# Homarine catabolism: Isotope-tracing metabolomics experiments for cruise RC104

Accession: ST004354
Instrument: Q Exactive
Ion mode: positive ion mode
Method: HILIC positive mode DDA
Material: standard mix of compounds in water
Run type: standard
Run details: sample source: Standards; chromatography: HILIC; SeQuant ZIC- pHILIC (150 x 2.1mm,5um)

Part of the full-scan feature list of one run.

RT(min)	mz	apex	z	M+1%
12.87	324.023	1.1e4	-	-
12.87	224.041	1.0e4	-	-
12.87	340.001	9.0e3	-	-
12.87	524.022	8.2e3	-	-
12.87	463.000	8.2e3	-	-
12.87	285.200	7.5e3	-	-
12.87	161.128	7.2e3	-	-
12.87	353.981	7.2e3	-	-
12.87	338.981	6.7e3	-	-
12.89	377.057	3.2e4	-	-
12.89	323.004	2.7e4	-	-
12.89	328.000	2.6e4	-	-
12.89	183.031	2.6e4	-	-
12.89	193.029	2.4e4	-	-
12.89	554.999	2.2e4	-	-
12.89	241.067	1.8e4	-	-
12.89	363.052	1.7e4	-	-
12.89	379.030	1.6e4	-	-
12.89	294.991	1.5e4	-	-
12.89	400.004	1.4e4	-	-
12.89	178.052	1.4e4	-	-
12.89	498.973	1.4e4	-	-
12.89	301.057	1.3e4	-	-
12.89	393.034	1.3e4	-	-
12.89	344.020	1.3e4	-	-
12.89	539.022	1.2e4	-	-
12.89	277.040	1.1e4	-	-
12.89	417.001	1.1e4	-	-
12.89	482.996	1.1e4	-	-
12.89	467.996	1.1e4	-	-
12.89	401.012	1.1e4	-	-
12.89	478.000	1.0e4	-	-
12.89	570.977	1.0e4	-	-
12.89	419.010	8.9e3	-	-
12.89	129.102	7.2e3	-	-
12.89	166.123	6.9e3	-	-
12.89	83.536	6.8e3	-	-
12.89	199.057	6.8e3	-	-
12.91	421.008	2.0e4	-	-
12.91	576.981	1.8e4	-	-
12.91	324.036	1.6e4	-	-
12.91	436.986	1.5e4	-	-
12.91	369.027	1.2e4	-	-
12.91	555.012	1.1e4	-	-
12.91	539.035	1.1e4	-	-
12.91	409.006	9.7e3	-	-
12.91	133.064	9.5e3	-	-
12.91	399.978	6.8e3	-	-
12.94	162.998	3.1e4	-	-
12.94	406.008	2.1e4	-	-
12.94	359.985	1.1e4	-	-
12.94	218.078	9.2e3	-	-
12.94	447.022	8.4e3	-	-
12.94	221.041	7.8e3	-	-
12.94	142.123	7.7e3	-	-
12.96	261.016	2.0e4	-	-
12.96	309.024	1.4e4	-	-
12.96	321.027	1.2e4	-	-
12.96	150.022	9.5e3	-	-
12.98	337.004	1.9e4	-	-
12.98	308.027	1.4e4	-	-
12.98	343.977	1.3e4	-	-
12.98	104.037	1.1e4	-	-
12.98	452.996	9.2e3	-	-
12.98	167.062	7.7e3	-	-
12.98	121.958	7.6e3	-	-
12.98	166.980	7.0e3	-	-
13.01	244.004	2.4e4	-	-
13.01	106.053	1.4e4	-	-
13.01	99.092	7.9e3	-	-
13.01	536.966	7.0e3	-	-
13.01	99.100	6.6e3	-	-
13.03	349.982	2.0e4	-	-
13.03	344.986	1.9e4	-	-
13.03	262.002	1.6e4	-	-
13.03	320.004	1.3e4	-	-
13.03	552.944	7.7e3	-	-
13.03	145.986	7.5e3	-	-
13.03	261.143	7.4e3	-	-
13.06	263.013	1.6e4	-	-
13.06	449.929	9.1e3	-	-
13.06	77.039	7.8e3	-	-
13.06	285.021	7.3e3	-	-
13.06	403.009	7.3e3	-	-
13.08	304.027	3.5e4	-	-
13.08	163.956	1.0e4	-	-
13.08	343.951	9.3e3	-	-
13.08	210.025	8.8e3	-	-
13.10	232.007	1.6e4	-	-
13.10	267.029	1.2e4	-	-
13.10	121.973	7.5e3	-	-
13.10	153.051	6.9e3	-	-
13.10	168.025	6.8e3	-	-
13.12	159.016	7.7e3	-	-
13.15	123.113	1.1e4	-	-
13.15	307.009	9.8e3	-	-
13.15	291.031	9.3e3	-	-
13.15	305.975	8.3e3	-	-
13.17	140.015	2.3e4	-	-
13.17	189.076	2.0e4	-	-
